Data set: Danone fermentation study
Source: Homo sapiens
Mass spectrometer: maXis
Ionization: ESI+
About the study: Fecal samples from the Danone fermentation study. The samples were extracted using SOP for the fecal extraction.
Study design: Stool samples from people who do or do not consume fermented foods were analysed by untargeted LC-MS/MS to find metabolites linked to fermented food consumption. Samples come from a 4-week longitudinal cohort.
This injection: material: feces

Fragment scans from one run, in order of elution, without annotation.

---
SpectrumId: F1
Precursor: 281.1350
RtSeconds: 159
peaks:
  - [84.0793, 11]
  - [87.0997, 7]
  - [107.0470, 8]
  - [147.1175, 13]
  - [151.0717, 8]
  - [155.0680, 11]
  - [162.0841, 8]
  - [187.1443, 8]
  - [189.0956, 8]
  - [191.0721, 14]
  - [209.0853, 10]
  - [211.9233, 7]
  - [220.1279, 7]
  - [225.1061, 14]
  - [251.1235, 11]
  - [252.1291, 7]
  - [279.1559, 7]
  - [281.1330, 100]

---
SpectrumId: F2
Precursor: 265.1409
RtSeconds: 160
peaks:
  - [97.0659, 4]
  - [121.0992, 5]
  - [127.0789, 4]
  - [135.0802, 4]
  - [173.1227, 4]
  - [177.1601, 4]
  - [182.0752, 4]
  - [187.0644, 4]
  - [187.1063, 4]
  - [193.0639, 4]
  - [205.1523, 4]
  - [219.1404, 3]
  - [221.0749, 4]
  - [231.1227, 4]
  - [246.1632, 3]
  - [247.1001, 6]
  - [249.1144, 6]
  - [265.1422, 100]

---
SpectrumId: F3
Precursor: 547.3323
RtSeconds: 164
peaks:
  - [89.0574, 57]
  - [90.0596, 9]
  - [131.0688, 13]
  - [133.0852, 66]
  - [135.1091, 8]
  - [177.1109, 28]
  - [181.0471, 10]
  - [221.1369, 10]
  - [233.0763, 18]
  - [239.1424, 9]
  - [243.0176, 8]
  - [337.1060, 100]
  - [338.1067, 17]
  - [353.2087, 9]
  - [503.3059, 8]
  - [525.9717, 9]
  - [545.2290, 8]
  - [547.3333, 92]

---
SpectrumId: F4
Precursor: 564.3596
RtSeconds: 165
peaks:
  - [89.0582, 16]
  - [133.0836, 41]
  - [249.0705, 17]
  - [249.1069, 36]
  - [251.1245, 10]
  - [267.1248, 15]
  - [275.0826, 11]
  - [281.9821, 9]
  - [307.1573, 18]
  - [337.1058, 100]
  - [338.1047, 10]
  - [365.1410, 16]
  - [375.0441, 11]
  - [382.1304, 14]
  - [405.1327, 9]
  - [480.1002, 11]
  - [547.3331, 40]
  - [564.3600, 73]

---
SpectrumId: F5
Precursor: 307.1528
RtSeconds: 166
peaks:
  - [87.0405, 6]
  - [105.0335, 7]
  - [122.0641, 7]
  - [136.0718, 7]
  - [139.1083, 7]
  - [164.0700, 10]
  - [171.0865, 7]
  - [192.0744, 7]
  - [197.0162, 7]
  - [216.1183, 7]
  - [239.0361, 7]
  - [247.1304, 7]
  - [249.0744, 8]
  - [270.1909, 7]
  - [278.0681, 10]
  - [289.1372, 12]
  - [304.1147, 8]
  - [307.1504, 100]

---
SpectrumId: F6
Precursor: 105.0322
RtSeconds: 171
peaks:
  - [77.0360, 15]
  - [95.0463, 17]
  - [97.0060, 5]
  - [105.0320, 100]

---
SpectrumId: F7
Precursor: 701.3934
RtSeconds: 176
peaks:
  - [89.0577, 1]
  - [102.0582, 1]
  - [133.0842, 1]
  - [134.0876, 1]
  - [160.9974, 1]
  - [163.8943, 1]
  - [178.1144, 1]
  - [313.1168, 1]
  - [337.1006, 2]
  - [369.0597, 1]
  - [402.1961, 1]
  - [403.0291, 1]
  - [431.1900, 1]
  - [508.3931, 1]
  - [547.2186, 1]
  - [681.4144, 1]
  - [699.1857, 1]
  - [701.3953, 100]

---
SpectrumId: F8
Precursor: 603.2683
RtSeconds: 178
peaks:
  - [179.0367, 3]
  - [180.1840, 2]
  - [209.0497, 10]
  - [227.0578, 17]
  - [227.1343, 2]
  - [245.0696, 37]
  - [246.0709, 5]
  - [261.0382, 3]
  - [263.0807, 31]
  - [264.0871, 5]
  - [305.1314, 2]
  - [337.1049, 4]
  - [365.1336, 9]
  - [415.1638, 100]
  - [416.1730, 19]
  - [417.1743, 3]
  - [433.1736, 10]
  - [601.3001, 2]

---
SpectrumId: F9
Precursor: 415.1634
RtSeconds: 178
peaks:
  - [123.0403, 6]
  - [149.0599, 9]
  - [153.0231, 8]
  - [163.0380, 14]
  - [171.0327, 7]
  - [171.1143, 7]
  - [209.0455, 7]
  - [210.0477, 7]
  - [227.0583, 48]
  - [230.0447, 6]
  - [245.0694, 69]
  - [263.0802, 59]
  - [264.0830, 8]
  - [281.0861, 7]
  - [322.1612, 7]
  - [413.1520, 7]
  - [413.2564, 11]
  - [415.1618, 100]

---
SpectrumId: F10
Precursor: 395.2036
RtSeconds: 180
peaks:
  - [120.9990, 4]
  - [125.0823, 4]
  - [137.0622, 4]
  - [195.0829, 4]
  - [207.0668, 3]
  - [211.0908, 4]
  - [235.0941, 9]
  - [281.1338, 4]
  - [301.1383, 4]
  - [304.0996, 3]
  - [310.0944, 4]
  - [319.1363, 4]
  - [320.1380, 4]
  - [337.1109, 5]
  - [375.2158, 4]
  - [385.0799, 4]
  - [393.1914, 14]
  - [395.2051, 100]

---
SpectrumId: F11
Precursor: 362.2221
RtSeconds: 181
peaks:
  - [80.0542, 29]
  - [89.0583, 97]
  - [102.0663, 18]
  - [105.0334, 26]
  - [119.0429, 13]
  - [124.0803, 17]
  - [133.0847, 97]
  - [134.0900, 15]
  - [146.0919, 15]
  - [155.0971, 31]
  - [163.0742, 100]
  - [164.1041, 17]
  - [175.1017, 18]
  - [177.1103, 50]
  - [199.1292, 29]
  - [218.0908, 16]
  - [222.1410, 13]
  - [327.2170, 29]

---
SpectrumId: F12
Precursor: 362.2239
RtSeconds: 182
peaks:
  - [89.0593, 26]
  - [105.0326, 15]
  - [121.1044, 12]
  - [123.0819, 11]
  - [124.0770, 12]
  - [129.0961, 11]
  - [133.0849, 44]
  - [157.0843, 12]
  - [161.1550, 12]
  - [163.0775, 100]
  - [164.0757, 17]
  - [167.0671, 18]
  - [167.0958, 10]
  - [190.1202, 14]
  - [229.1079, 14]
  - [268.0950, 11]
  - [302.1303, 13]
  - [325.1976, 13]

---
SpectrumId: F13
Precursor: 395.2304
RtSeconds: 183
peaks:
  - [89.0588, 100]
  - [133.0848, 39]
  - [144.0729, 20]
  - [163.1147, 10]
  - [166.0840, 17]
  - [167.0721, 12]
  - [177.1130, 47]
  - [188.1027, 43]
  - [205.0672, 13]
  - [221.1290, 19]
  - [232.0347, 9]
  - [261.1324, 17]
  - [262.1597, 13]
  - [285.1290, 10]
  - [384.7335, 10]
  - [393.1129, 10]
  - [393.1753, 13]
  - [393.2277, 21]

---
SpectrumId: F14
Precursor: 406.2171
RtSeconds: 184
peaks:
  - [83.0861, 4]
  - [133.0795, 4]
  - [134.0788, 3]
  - [166.0879, 5]
  - [188.1004, 7]
  - [237.0988, 3]
  - [271.1249, 3]
  - [273.1389, 3]
  - [280.1550, 3]
  - [281.1461, 4]
  - [286.0874, 3]
  - [324.0701, 3]
  - [358.1367, 4]
  - [383.7318, 4]
  - [395.2306, 5]
  - [403.7072, 21]
  - [404.2421, 3]
  - [406.2195, 100]

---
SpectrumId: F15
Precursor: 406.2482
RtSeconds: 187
peaks:
  - [89.0578, 100]
  - [102.0658, 12]
  - [124.0786, 20]
  - [133.0848, 88]
  - [146.0929, 6]
  - [149.0580, 8]
  - [155.0983, 28]
  - [163.0738, 7]
  - [164.1050, 6]
  - [168.1034, 10]
  - [177.1132, 56]
  - [197.0202, 6]
  - [199.1256, 29]
  - [230.0783, 7]
  - [243.1473, 10]
  - [283.1923, 7]
  - [287.1737, 7]
  - [301.0827, 6]

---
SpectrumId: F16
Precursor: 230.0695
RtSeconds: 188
peaks:
  - [77.0369, 2]
  - [100.9884, 2]
  - [105.0325, 49]
  - [106.0361, 7]
  - [149.0593, 16]
  - [150.0626, 12]
  - [160.9907, 7]
  - [163.0274, 7]
  - [179.0008, 12]
  - [180.0060, 2]
  - [181.0380, 6]
  - [197.0125, 25]
  - [207.0527, 5]
  - [212.0975, 3]
  - [215.0218, 27]
  - [216.0249, 2]
  - [225.0649, 7]
  - [230.0702, 100]

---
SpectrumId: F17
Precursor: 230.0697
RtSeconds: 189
peaks:
  - [77.0371, 3]
  - [95.0484, 3]
  - [105.0322, 53]
  - [106.0363, 7]
  - [145.0165, 2]
  - [149.0586, 18]
  - [150.0617, 11]
  - [160.9908, 4]
  - [163.0277, 8]
  - [179.0016, 11]
  - [181.0374, 5]
  - [197.0103, 20]
  - [198.0182, 2]
  - [207.0522, 6]
  - [212.1031, 3]
  - [215.0223, 27]
  - [225.0624, 6]
  - [230.0702, 100]

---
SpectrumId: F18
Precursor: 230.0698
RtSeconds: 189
peaks:
  - [105.0322, 55]
  - [106.0342, 4]
  - [149.0590, 24]
  - [150.0630, 10]
  - [160.9908, 9]
  - [163.0275, 8]
  - [179.0024, 11]
  - [181.0367, 7]
  - [196.9694, 2]
  - [197.0108, 22]
  - [204.0592, 2]
  - [207.0534, 8]
  - [211.1338, 2]
  - [212.1030, 2]
  - [215.0206, 37]
  - [216.0247, 3]
  - [225.0623, 3]
  - [230.0698, 100]

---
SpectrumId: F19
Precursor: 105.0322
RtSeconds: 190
peaks:
  - [77.0368, 12]
  - [95.0482, 12]
  - [96.0538, 1]
  - [105.0324, 100]

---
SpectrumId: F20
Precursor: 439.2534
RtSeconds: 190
peaks:
  - [80.0530, 3]
  - [89.0580, 20]
  - [133.0850, 16]
  - [134.0889, 4]
  - [144.0761, 5]
  - [150.9854, 3]
  - [166.0888, 9]
  - [177.1129, 10]
  - [188.1022, 8]
  - [210.1199, 3]
  - [221.1380, 4]
  - [233.0775, 100]
  - [233.1122, 4]
  - [265.1744, 3]
  - [283.0239, 5]
  - [334.1031, 3]
  - [437.2095, 2]
  - [437.2534, 3]

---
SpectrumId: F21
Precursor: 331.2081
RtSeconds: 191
peaks:
  - [143.0978, 2]
  - [149.0585, 64]
  - [150.0643, 8]
  - [179.0646, 2]
  - [181.0369, 2]
  - [230.0624, 7]
  - [234.1125, 2]
  - [247.0877, 2]
  - [282.0860, 2]
  - [285.0652, 3]
  - [297.2147, 2]
  - [299.0558, 2]
  - [301.1184, 4]
  - [315.1173, 3]
  - [316.1323, 2]
  - [329.1129, 2]
  - [329.1948, 12]
  - [331.2098, 100]

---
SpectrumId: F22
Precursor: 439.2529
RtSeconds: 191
peaks:
  - [89.0579, 14]
  - [133.0845, 12]
  - [134.0876, 2]
  - [144.0765, 5]
  - [188.1057, 3]
  - [212.0999, 2]
  - [221.1211, 3]
  - [233.0779, 100]
  - [234.0810, 5]
  - [257.0635, 2]
  - [267.0500, 3]
  - [283.0302, 4]
  - [284.0267, 3]
  - [334.1062, 2]
  - [403.2398, 2]
  - [437.1262, 4]
  - [437.2632, 3]
  - [439.2539, 7]

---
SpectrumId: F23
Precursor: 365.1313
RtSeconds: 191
peaks:
  - [84.0835, 61]
  - [135.0792, 60]
  - [145.0870, 65]
  - [175.1133, 100]
  - [193.0993, 60]
  - [194.1273, 70]
  - [225.0873, 75]
  - [225.1127, 65]
  - [237.0732, 58]
  - [304.2099, 58]
  - [344.6640, 60]
  - [345.2016, 65]
  - [347.1906, 58]
  - [349.1954, 96]
  - [350.1387, 58]
  - [363.0945, 61]
  - [363.1279, 88]
  - [363.1864, 88]

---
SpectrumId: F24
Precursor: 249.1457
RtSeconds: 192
peaks:
  - [123.0420, 5]
  - [123.0768, 6]
  - [129.0482, 6]
  - [143.0347, 9]
  - [149.0514, 7]
  - [152.0737, 7]
  - [165.0637, 6]
  - [167.0804, 7]
  - [170.0500, 10]
  - [180.9930, 6]
  - [181.0365, 6]
  - [203.0526, 7]
  - [207.0864, 7]
  - [212.2189, 8]
  - [215.0291, 6]
  - [219.0947, 10]
  - [229.0818, 10]
  - [249.1435, 100]

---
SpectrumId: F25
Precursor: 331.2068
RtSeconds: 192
peaks:
  - [105.0305, 4]
  - [123.1143, 3]
  - [127.1067, 2]
  - [149.0587, 100]
  - [150.0580, 6]
  - [161.0723, 3]
  - [189.1326, 4]
  - [197.0193, 5]
  - [212.1211, 3]
  - [220.1323, 2]
  - [225.0750, 2]
  - [230.0673, 7]
  - [251.0910, 3]
  - [266.0783, 3]
  - [313.1362, 3]
  - [329.1005, 3]
  - [329.1922, 8]
  - [331.2081, 58]

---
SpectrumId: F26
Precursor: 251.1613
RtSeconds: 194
peaks:
  - [105.0357, 1]
  - [107.0866, 2]
  - [111.1166, 1]
  - [117.9962, 1]
  - [123.0787, 1]
  - [145.0319, 1]
  - [163.0313, 1]
  - [166.0752, 1]
  - [175.0273, 1]
  - [182.9952, 1]
  - [190.0901, 1]
  - [199.0253, 1]
  - [207.0851, 1]
  - [220.0359, 1]
  - [233.1574, 3]
  - [241.0929, 1]
  - [248.8245, 1]
  - [251.1612, 100]

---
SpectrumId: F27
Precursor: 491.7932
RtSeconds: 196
peaks:
  - [89.0590, 95]
  - [133.0845, 61]
  - [153.0923, 24]
  - [166.0916, 33]
  - [177.1131, 100]
  - [188.1053, 29]
  - [191.1228, 32]
  - [232.1275, 35]
  - [233.0835, 23]
  - [251.1541, 28]
  - [254.1375, 53]
  - [281.1748, 38]
  - [396.3250, 28]
  - [397.2548, 23]
  - [461.2686, 24]
  - [473.2899, 29]
  - [483.2856, 53]
  - [483.7820, 36]

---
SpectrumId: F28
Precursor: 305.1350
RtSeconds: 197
peaks:
  - [109.0622, 7]
  - [111.0789, 7]
  - [150.0666, 8]
  - [164.0307, 7]
  - [175.0775, 8]
  - [195.1242, 14]
  - [215.0246, 13]
  - [215.0570, 7]
  - [215.0781, 8]
  - [227.0962, 7]
  - [230.9975, 7]
  - [249.1236, 7]
  - [257.1304, 10]
  - [261.1913, 7]
  - [270.0179, 10]
  - [285.1245, 15]
  - [303.1254, 20]
  - [305.1366, 100]

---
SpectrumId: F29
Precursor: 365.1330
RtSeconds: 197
peaks:
  - [88.0784, 2]
  - [125.0572, 2]
  - [136.1076, 2]
  - [149.0595, 3]
  - [163.0358, 2]
  - [171.0113, 1]
  - [177.0808, 2]
  - [197.0134, 3]
  - [223.0275, 2]
  - [241.1085, 2]
  - [251.1217, 3]
  - [261.1100, 2]
  - [267.0502, 1]
  - [285.0618, 2]
  - [309.1674, 4]
  - [349.1940, 1]
  - [363.1821, 3]
  - [365.1357, 100]

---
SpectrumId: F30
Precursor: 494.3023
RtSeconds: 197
peaks:
  - [80.0514, 16]
  - [87.0424, 24]
  - [89.0584, 70]
  - [102.0682, 24]
  - [124.0792, 19]
  - [133.0849, 100]
  - [134.0879, 10]
  - [151.0976, 9]
  - [155.1003, 10]
  - [164.1050, 13]
  - [177.1098, 75]
  - [199.1231, 18]
  - [219.1146, 8]
  - [221.1370, 29]
  - [239.1500, 7]
  - [283.1825, 9]
  - [301.1348, 7]
  - [491.7646, 10]
